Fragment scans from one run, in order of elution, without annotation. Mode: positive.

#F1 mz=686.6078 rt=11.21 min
686.6080 100
264.2642 23
184.0758 17
172.1164 13
141.1639 13
117.1001 13
549.4871 13
683.6608 13
684.6323 12
166.0978 12
292.2643 12
418.2761 11
430.0955 11
182.0855 11
325.2742 11
674.6923 11
135.0025 11
672.5668 11
643.5340 10
135.1180 10
161.1334 10
539.0198 10
95.0624 10
120.9667 10
191.1655 10
193.1549 9
225.2009 9
560.5005 9
684.7388 9
339.3585 9
466.5486 9
145.9989 9
164.0075 9
309.2053 9
385.2531 9
641.5085 9

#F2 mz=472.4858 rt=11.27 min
472.4870 100
470.3773 33
429.3434 26
470.5356 25
470.4578 20
116.0718 17
245.2648 17
460.0264 16
135.0089 16
297.3381 15
340.3153 15
286.3027 15
470.9710 15
361.1732 14
432.1900 14
358.3267 14
213.2286 14
469.5330 14
123.1226 13
159.1130 13
235.2092 13
295.1963 12
361.3282 12
373.1786 12
273.2930 12
469.5733 12
105.0703 11
161.1302 11
342.2119 11
214.0829 11
261.1315 11
425.3287 11
336.2735 10
302.1388 10
160.1854 10
381.3831 10

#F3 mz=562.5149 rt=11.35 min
562.5161 100
560.5016 83
284.2950 48
282.3132 43
285.2955 28
560.5784 26
559.4956 18
221.1133 16
249.1833 15
121.1058 15
264.2638 15
408.8182 14
266.2824 14
477.8969 14
519.5806 14
551.4407 13
123.1178 13
242.2859 13
559.5536 13
149.0203 12
254.2829 12
338.3789 12
233.2250 12
517.4984 12
272.2839 11
292.2553 11
438.1681 11
522.5526 11
135.1145 11
167.1086 11
517.3266 11
226.2384 11
529.4959 11
113.1051 10
252.7701 10
323.8429 10

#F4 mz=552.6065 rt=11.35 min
550.6212 100
282.3139 96
254.2825 61
270.2766 39
283.3157 36
311.2919 35
298.3086 30
552.5995 24
465.5144 23
283.2671 22
532.5440 22
264.2650 21
271.2773 21
268.2962 20
464.5170 20
511.5716 20
492.5466 19
226.2515 18
533.5483 15
493.5606 15
286.3031 14
510.5532 14
438.4616 14
534.5547 13
255.2840 11
493.4433 10
506.4969 10
239.2539 10
177.1558 10
473.5743 10
507.5421 10
511.6231 10
549.6169 10
179.1776 10
199.1330 9
207.2076 9

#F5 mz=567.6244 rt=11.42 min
282.3134 100
510.5565 43
284.2923 25
268.2982 24
240.2622 22
283.3158 22
520.5779 15
521.5872 14
254.2869 13
478.5321 12
511.5627 12
567.6328 12
565.5446 12
512.5695 11
492.5527 11
564.6230 11
224.2280 10
123.0915 10
506.5588 10
193.1178 10
507.5744 9
565.4937 9
143.0825 9
257.2715 9
269.2949 9
530.3981 9
226.2178 8
559.1279 8
561.3769 8
132.0868 8
381.1262 8
132.1051 8
149.0267 8
479.5633 8
269.2426 7
125.0287 7

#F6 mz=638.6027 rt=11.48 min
264.2650 100
265.2681 33
252.2661 31
282.2748 28
482.5259 15
635.5886 14
574.5169 14
356.3533 13
467.5296 13
266.2721 12
636.5923 12
253.2733 11
520.5844 11
341.3027 10
283.2624 10
510.5552 9
125.0771 8
268.2970 8
602.5821 8
339.2966 8
111.0930 8
602.6332 8
636.6548 8
127.1172 8
264.3198 7
338.2746 7
262.9836 7
284.2867 7
465.5359 7
622.6030 7
519.5024 7
338.3480 7
511.5645 7
512.5807 7
236.2302 7
254.3141 7

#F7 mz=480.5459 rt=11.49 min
480.5451 100
478.5315 14
436.4857 6
411.8448 4
256.2968 4
462.5123 4
478.4635 4
402.3437 4
228.2644 4
125.0636 3
443.9065 3
378.3200 3
254.2823 3
251.0403 3
282.3076 3
464.4937 3
478.3094 3
359.2506 3
121.0988 3
156.1720 3
331.1296 3
455.6553 3
356.3854 3
251.1506 3
256.2540 3
280.2987 3
477.3131 3
465.5131 3
252.2638 3
285.1785 3
477.0743 3
426.4738 3
463.4960 3
277.0633 3
367.4080 3
238.2537 3

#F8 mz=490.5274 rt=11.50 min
490.5258 100
270.3123 33
449.4898 30
191.1441 30
421.4444 27
268.2996 26
488.4587 25
110.1041 24
269.3001 24
293.1725 24
294.3104 24
385.8539 24
95.0556 23
135.0034 22
124.0866 22
365.1369 21
443.3748 20
125.1281 20
86.0363 20
243.2904 20
291.1815 20
137.0900 18
228.2362 18
242.2771 18
251.1222 17
123.0798 16
169.0924 16
471.3994 16
251.1537 16
445.2393 15
488.3504 15
370.1794 15
360.3516 15
162.9966 14
133.0818 14
445.3148 13

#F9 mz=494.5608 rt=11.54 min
494.5611 100
492.5465 58
254.2828 34
226.2524 22
270.3178 12
242.2777 10
478.5350 9
255.2819 9
165.1560 7
167.1648 7
492.4999 7
109.1054 7
488.0130 7
144.1158 7
223.0828 7
327.2423 6
270.2792 6
287.3044 6
425.2937 6
271.3153 6
271.2744 6
105.0678 6
111.0888 6
476.4847 6
114.9174 6
272.2968 5
258.2805 5
401.3282 5
161.0688 5
240.2649 5
166.1615 5
492.9655 5
243.0180 5
383.1884 5
390.0673 5
449.3683 5

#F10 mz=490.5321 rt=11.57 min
490.5305 100
242.2798 44
270.3122 26
122.9613 17
486.5619 16
139.1463 16
149.0204 15
217.1089 15
162.9897 15
111.1173 14
254.2867 14
321.2407 13
432.2675 13
97.0645 13
413.0010 13
431.3298 13
475.2198 12
96.0956 11
271.3111 11
124.0902 11
279.1031 11
467.5724 10
201.1325 10
349.1998 10
405.1533 10
443.3431 10
240.2655 9
273.1247 9
488.4095 9
443.3138 9
488.5109 9
486.7416 8

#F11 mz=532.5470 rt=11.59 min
532.5447 100
530.5312 36
288.3176 17
284.3016 14
351.2765 13
383.9768 13
414.9191 12
284.3285 12
486.0766 12
264.2735 12
233.2318 12
475.0738 12
206.1195 11
282.2775 11
205.1618 11
424.2718 11
444.4415 11
369.3753 11
451.3111 10
529.5478 10
241.2717 10
373.3361 10
203.1311 10
253.2736 10
282.3210 10
411.3717 10
268.2949 9
281.2565 9
324.2949 9
158.1166 9
254.2679 9
435.2991 9
494.5008 9
530.4945 9
530.5822 9
272.3245 9

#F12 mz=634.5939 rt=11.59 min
634.5889 100
264.2693 79
282.2791 48
262.2541 40
632.6171 25
256.2655 25
242.2855 24
250.2552 22
631.5724 20
483.5316 18
495.4482 18
482.5247 17
284.2681 17
632.7258 16
147.1224 16
268.3381 16
282.3076 16
247.2831 15
111.1145 15
240.2754 15
336.2152 15
247.2394 14
600.6473 14
91.0566 14
423.3715 14
308.2750 14
522.5806 14
562.5750 14
631.6509 14
101.8657 14
467.5607 14
141.1255 13
338.3508 13
516.5284 13
280.2633 12
520.5649 12

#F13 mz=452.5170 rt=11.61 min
452.5171 100
258.2772 11
226.2487 11
254.2800 10
436.4853 10
230.2475 5
187.2269 5
227.2831 5
255.2818 5
174.1017 4
214.2480 4
184.0744 4
229.0185 4
249.1833 4
259.2852 4
270.2740 4
124.0857 4
195.0310 4
299.2012 4
107.0865 4
169.8409 4
434.4727 4
187.1182 4
240.1791 3
282.3148 3
393.1835 3
267.2921 3
326.1974 3
226.2832 3
246.1396 3
286.3118 3
166.0952 3
268.2907 3
282.8078 3
338.3744 3
240.2669 3

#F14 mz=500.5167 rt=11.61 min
500.5153 100
118.0821 9
161.1348 9
156.1775 9
95.0869 8
497.2745 8
254.2835 8
497.3720 8
462.1719 8
282.3100 7
165.0848 7
240.2777 7
459.6754 7
255.2788 6
482.0776 6
496.5213 6
471.7117 6
441.2762 6
497.6602 6
494.7953 6
200.1947 6
480.5469 6
346.2343 6
470.2666 6
498.3123 6
132.1072 5
252.2268 5
498.4277 5
333.1884 5
353.4096 5
269.3010 5
479.5409 5
498.5368 5

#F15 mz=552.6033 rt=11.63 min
282.3114 100
270.2762 48
264.2651 45
550.6260 42
550.5934 37
311.2909 35
254.2825 34
283.2603 24
226.2518 22
298.3067 20
282.2826 20
552.5999 18
493.5464 18
265.2698 17
312.2991 17
296.3288 17
492.5456 17
283.3112 16
255.2851 15
268.2958 15
534.5533 15
270.3078 13
310.3043 12
242.2843 11
269.2942 11
284.3205 11
252.2692 11
284.2977 10
239.1510 9
330.3133 9
510.5610 9
533.5482 9
535.5627 9
297.3347 9
532.5285 8
541.0105 8

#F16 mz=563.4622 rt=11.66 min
282.3135 100
510.5565 52
254.2796 47
520.5815 27
284.2909 21
325.3363 21
279.1926 17
256.2647 16
283.3234 15
561.4954 15
212.2384 15
394.4143 15
265.1807 14
163.1521 13
517.5211 13
110.0732 13
268.2972 13
360.2509 13
319.2769 13
466.5261 13
554.4416 12
282.7778 12
321.2405 12
525.2233 12
256.3029 12
258.2797 12
296.3283 12
388.2133 12
313.3342 12
560.3688 12
259.2870 11
467.5291 11
492.5474 11
255.2919 11
277.2794 11
256.0102 11

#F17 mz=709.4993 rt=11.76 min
466.5331 100
641.5113 50
642.5122 28
184.0736 26
467.5415 23
522.5933 22
452.4721 19
510.5681 18
309.1685 17
176.0677 16
339.2210 16
249.1335 14
497.3995 14
521.5861 14
463.2502 14
547.2625 14
397.8053 13
514.3703 13
706.6017 13
286.3190 13
203.1846 12
239.1486 12
453.4742 12
164.0829 12
500.5120 12
327.3405 12
479.4633 12
175.0275 12
428.2478 11
133.0824 11
185.0712 11
523.6172 11
537.6053 11
146.1157 11
284.3414 11
707.6561 10

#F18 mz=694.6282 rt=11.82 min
694.6293 100
691.7896 62
466.5292 38
467.5558 27
539.5896 21
538.5881 20
690.7869 19
118.0889 16
452.4744 15
165.1261 14
144.1404 13
153.0538 13
369.3981 13
133.0849 13
523.5992 13
680.7592 12
522.5905 12
551.5076 12
560.5398 12
632.6351 12
692.3843 11
591.6586 11
676.6681 11
245.1527 11
282.3308 11
604.1304 11
691.8980 11
264.2655 11
353.3620 11
467.0019 11
301.1375 10
689.3436 10
354.3791 10
363.2652 10
372.3763 10
511.5468 10

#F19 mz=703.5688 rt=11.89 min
184.0719 100
185.0726 19
466.5353 10
510.5576 10
467.5347 8
163.1012 8
125.0863 7
701.6624 7
197.1464 7
255.1521 7
168.0606 7
466.3864 7
471.2023 7
193.1396 7
264.2621 7
124.0879 6
453.4868 6
229.1026 6
661.4727 6
427.3260 6
452.4816 6
282.3083 5
454.8636 5
205.1069 5
249.1299 5
184.9086 5
369.1792 5
492.5384 5
508.5652 5
522.6601 5
700.7920 5
373.2695 5
470.1889 5
701.6483 5
186.0700 5
226.9954 5

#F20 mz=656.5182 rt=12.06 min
588.5322 100
589.5279 34
107.0824 27
466.5335 22
381.1665 21
492.5453 21
564.5975 20
314.1106 19
273.1278 17
313.1282 16
589.6907 16
227.0344 16
124.0879 16
228.0458 16
590.5305 15
247.0917 15
260.0750 15
449.2344 15
211.1606 15
319.1206 15
517.3402 14
255.0696 14
268.1443 13
306.0896 13
164.0164 13
190.0310 13
240.0467 13
430.2321 13
591.5334 13
254.2893 13
291.1655 13
313.1049 13
109.0973 12
191.1750 12
350.1533 12
642.6622 12

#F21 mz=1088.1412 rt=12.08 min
522.5945 100
523.5991 38
524.5999 13
226.9525 5
524.5718 4
227.9488 3
549.5402 2
895.7514 2
380.8347 2
471.6512 2
230.9870 2
867.6746 2
255.0283 2

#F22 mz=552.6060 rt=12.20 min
282.3138 100
254.2827 96
552.6047 59
226.2505 58
464.5173 42
283.3143 41
510.5687 36
511.5612 35
492.5463 35
268.2980 32
550.6163 29
508.5406 28
242.2826 26
509.5522 26
482.5240 26
506.5556 23
266.2793 20
493.5381 20
255.2906 19
328.0359 15
363.4400 15
269.3055 15
256.2825 15
240.2734 15
465.5244 14
466.5321 14
493.4763 14
550.4913 14
274.2734 13
534.5632 13
191.1758 13
537.3165 13
303.2908 13
497.5737 13
134.0661 12
259.2913 12

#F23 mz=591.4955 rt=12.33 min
591.4954 100
254.2841 30
588.5309 30
589.5450 27
282.3102 25
538.5937 24
506.5559 21
268.2992 17
169.0545 15
333.3268 14
374.4039 13
166.8802 12
269.3145 12
377.2054 12
464.5304 12
265.3203 12
543.4514 11
102.1326 11
113.1307 11
296.3291 11
461.3355 11
124.0881 10
299.1192 10
575.5522 10
161.0795 10
296.9024 10
353.3541 10
363.2458 10
507.5599 10
203.0599 10
281.9865 10
282.2202 9
283.3164 9
286.3112 9
539.5939 9
581.8066 9

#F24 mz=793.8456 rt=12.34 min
508.5436 100
509.5489 47
522.5954 42
184.0754 14
524.5876 12
480.0032 11
717.8078 11
522.3308 10
120.9704 10
509.6700 10
511.5632 10
164.0116 9
591.4983 9
617.4972 9
111.1248 9
560.5297 9
161.0825 8
200.1248 8
433.6948 8
523.6354 8
510.5571 8
175.0353 8
523.5973 8
793.8411 8
185.0739 8
419.4005 8
482.5455 8
508.6653 8
283.1962 8
453.7375 7
455.5091 7
135.0028 7
139.0690 7
232.1095 7
592.5111 7
791.8191 7

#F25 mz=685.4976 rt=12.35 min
617.5121 100
618.5144 33
682.5869 20
133.0918 15
175.0886 15
315.1815 13
522.6017 13
430.3241 13
177.0928 12
494.5669 12
231.2022 12
159.1355 12
563.5558 11
182.0927 11
296.3380 11
682.7211 11
177.1246 11
683.4006 11
344.1819 11
401.2625 11
425.3204 11
608.4081 11
176.0838 10
457.7780 10
521.4959 10
617.6953 10
682.4199 10
298.2848 10
618.6245 10
168.0638 9
279.1635 9
285.2173 9
510.5551 9
71.0254 9
462.3741 9
573.4804 9

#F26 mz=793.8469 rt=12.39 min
508.5443 100
509.5450 32
522.5975 24
591.4915 9
524.5978 8
523.6019 8
380.8509 7
510.6099 7
453.2422 7
165.0417 6
484.0838 6
309.1266 6
544.5781 5
790.5481 5
184.0690 5
234.0488 5
530.5265 5
791.6705 5
164.0038 5
165.1643 5
351.2201 5
279.1532 5
286.2249 5
422.0671 5
510.5497 5
776.6818 5
307.1691 5
791.5419 5
193.1234 5
438.3977 5
504.7993 5
655.5875 5
791.7979 5
175.0774 5
286.3135 5
335.2531 5

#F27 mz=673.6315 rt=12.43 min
166.0974 100
124.0871 44
671.6096 30
167.0999 29
165.1096 29
670.6089 22
167.0675 12
294.1784 12
145.0745 11
264.2719 11
125.0707 10
150.0460 10
308.2285 10
161.0893 10
183.9045 10
524.6020 10
671.6530 10
673.6275 10
164.0813 10
217.0824 9
441.2776 9
73.8793 9
164.1131 9
650.5269 9
220.9980 9
162.0595 9
510.5580 8
415.2497 8
618.5299 8
373.2465 8
652.5970 8
283.2659 8
205.1212 8
372.3177 7
657.4656 7
614.5357 7

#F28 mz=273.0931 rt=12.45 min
230.1414 100
148.0870 65
149.0751 27
188.0850 15
136.0477 15
151.0634 15
259.1306 14
175.1353 14
231.1718 14
130.0638 14
231.1396 13
150.0623 13
212.1152 12
124.0881 12
204.0639 12
207.1364 12
172.0832 11
213.1326 11
216.1467 10
95.8854 10
109.0954 10
119.0628 10
189.1120 10
190.0886 9
108.0784 9
194.9897 9
139.0925 8
229.1242 8
199.1054 6

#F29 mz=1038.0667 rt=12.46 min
530.5267 100
531.5312 52
524.6055 14
532.5348 13
523.5970 11
525.5916 10
526.5817 8
522.6003 6
466.5290 5
508.5444 5
145.1059 5
643.7472 4
899.7574 4
174.9933 4
202.1800 4
333.0077 4
726.5632 4
529.5284 4
533.5453 4
528.5139 4
179.1114 3
184.9820 3
799.8868 3
1038.0669 3
184.1044 3
320.8956 3
403.7466 3
529.2637 3
530.6401 3
362.8141 3
495.3226 3
539.4183 3
645.5792 3
873.6766 3
908.3860 3
509.5400 3

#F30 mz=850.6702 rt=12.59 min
850.6699 100
522.5920 19
551.4935 16
480.5410 14
523.5961 14
511.5581 13
577.5142 11
425.1870 11
508.5409 10
576.5757 9
265.2610 9
239.2399 9
586.4548 9
102.1221 9
339.3441 9
205.1122 8
118.0883 8
211.2554 8
184.0712 8
700.6064 8
527.7946 8
164.0054 8
372.1136 8
279.1686 8
549.4855 8
575.4919 8
578.5148 8
509.5514 7
552.5556 7
191.1773 7
208.1294 7
579.5244 7
539.5914 7
522.5014 7
524.5913 7
698.3038 7

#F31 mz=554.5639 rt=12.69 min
254.2810 100
282.3156 79
554.5637 63
552.6038 34
552.5748 30
283.3172 25
520.5795 17
255.2878 16
510.5547 15
482.5298 15
310.3541 13
534.5651 12
492.5485 11
269.3044 11
536.5925 11
537.5748 11
256.9666 10
178.0274 10
123.0935 9
97.1056 8
551.6295 8
167.2063 8
224.0582 8
494.5619 8
494.6010 8
534.6406 8
241.2693 8
311.0058 8
496.5170 8
309.2695 7
465.5172 7
297.3406 7
460.3449 7
506.5572 7
217.0796 7
230.2385 7

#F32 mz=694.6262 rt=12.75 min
694.6278 100
691.7885 41
692.7766 30
282.3100 29
494.5657 19
203.1418 18
691.6010 17
480.5471 17
264.2656 16
96.9215 16
495.5664 15
265.2747 15
690.7788 15
692.5344 15
293.1771 14
523.5984 14
442.2722 13
511.5694 13
539.5930 13
245.1210 13
544.5728 13
284.3142 13
424.3811 13
96.9392 12
538.5827 12
118.0843 12
343.2266 12
467.5399 12
691.6438 12
281.3024 12
308.3753 12
629.5875 12
176.0359 12
211.2155 12
120.0886 11
627.8530 11

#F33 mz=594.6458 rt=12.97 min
282.3125 100
254.2830 79
594.6474 26
268.2982 25
492.5509 25
464.5202 24
493.5513 24
510.5624 23
269.3027 20
242.2851 18
284.2916 18
506.5695 16
311.2867 15
297.3376 15
591.5627 14
538.5950 14
592.6192 14
198.2312 13
254.3182 13
419.4209 13
591.6221 13
540.6284 12
281.2560 12
261.1697 11
480.5260 11
510.6892 11
128.0810 11
227.2505 11
284.3246 11
310.3546 11
353.2906 11
272.2846 11
285.2941 11
291.0371 11
425.2994 11
492.4158 11

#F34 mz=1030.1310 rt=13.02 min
494.5635 100
495.5680 36
496.5650 13
485.4189 5
489.4476 5
522.5956 4
480.1908 4
494.5135 4
132.1006 4
180.1051 3
510.5617 3
226.9541 3
536.5553 3
225.1460 3
333.2766 3
496.1442 3
524.5995 3
202.0586 3
173.0791 3
353.1638 3
482.5240 3
517.4363 3
580.6234 3
851.6810 3
152.1280 3
480.5469 3
491.9663 3
493.5504 3
817.2052 3
176.0626 3
486.9047 3
498.3001 3
826.5395 3
495.0425 2
740.6260 2
760.5849 2

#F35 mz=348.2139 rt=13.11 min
230.1379 100
148.0852 54
231.1427 19
229.2420 12
206.1370 11
229.0253 10
162.1007 9
186.9150 9
180.1000 9
124.0862 8
207.1404 8
249.1309 8
149.0889 8
164.9373 8
142.0954 7
189.1177 7
204.1041 7
226.2662 7
233.0710 7
267.1307 7
154.0885 7
333.1715 7
232.1282 6
246.1311 6
292.1715 6
232.9891 6
172.9539 6
177.0903 6
229.9920 6
150.1757 6
289.1182 6
332.1854 6
224.0114 5
150.0928 5
151.1712 5
307.1488 5

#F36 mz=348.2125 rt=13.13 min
230.1387 100
148.0870 44
231.1415 31
206.1395 28
248.1464 10
45.9332 8
119.0627 8
273.1280 8
189.0429 8
121.0730 7
222.1403 7
207.1190 6
230.7840 6
168.1118 6
150.0900 6
201.0987 6
296.1355 6
230.9117 6
247.1606 6
251.1359 6
192.0894 5
232.1444 5
123.0870 5
229.7999 5
249.1390 5
107.0640 5
165.1130 5
125.0731 5
149.0863 5
164.1158 5
190.0555 5
210.0530 5
190.0938 4
250.1320 4
305.1515 4
124.0840 4

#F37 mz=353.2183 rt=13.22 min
184.0727 100
264.2670 60
124.9998 35
148.0848 35
230.1369 29
265.2686 16
254.1393 12
189.1070 11
98.9812 10
186.0810 9
231.0506 9
124.0876 8
125.0219 8
162.1001 8
311.0760 8
166.0939 8
283.1122 7
165.1360 7
185.0772 7
89.8766 7
231.1403 7
131.0402 7
324.3190 7
96.0821 7
110.1045 7
204.9135 7
265.3135 7
257.2617 6
163.1293 6
230.2204 6
232.1432 6
185.1007 6
251.1232 6
295.1647 6
149.0853 6
168.1716 6

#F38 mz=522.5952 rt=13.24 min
522.5964 100
184.0713 19
271.3143 6
165.0976 6
389.8130 5
296.8987 5
256.8347 5
508.5705 5
166.0403 5
274.2262 5
183.1237 4
267.9914 4
300.1063 4
180.9862 4
448.4933 4
164.9291 4
207.1132 4
520.9274 4
191.0762 4
359.3348 3
477.9101 3
338.8985 3
339.2828 3
124.9330 3
465.0783 3
361.1722 3
223.1991 3
424.1682 3
270.3151 3
142.9540 3
185.0764 3
395.8645 3
520.5826 3
518.8289 2
520.2924 2
520.5010 2

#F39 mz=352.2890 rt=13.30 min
184.0733 100
264.2669 58
265.2677 28
230.1397 14
185.0800 12
124.0866 11
289.0701 9
206.9360 9
309.1020 8
333.2614 8
305.3773 7
125.0005 7
192.9382 6
325.0714 6
231.1444 6
235.9622 6
326.8766 6
265.1065 6
283.1057 6
113.9757 6
262.9167 6
297.8964 6
322.8210 6
175.0221 6
276.9488 6
333.1706 6
229.9010 5
264.8056 5
332.1555 5
198.0548 5
210.8922 5
263.7845 5
250.9690 5
258.2640 5
227.1934 5
281.9330 5

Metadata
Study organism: Pseudomonas aeruginosa group
MS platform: maXis
Setting: pH 8
Material: sputum culture in artificial CF medium
Dataset: WinCF pH Experiments
Accession: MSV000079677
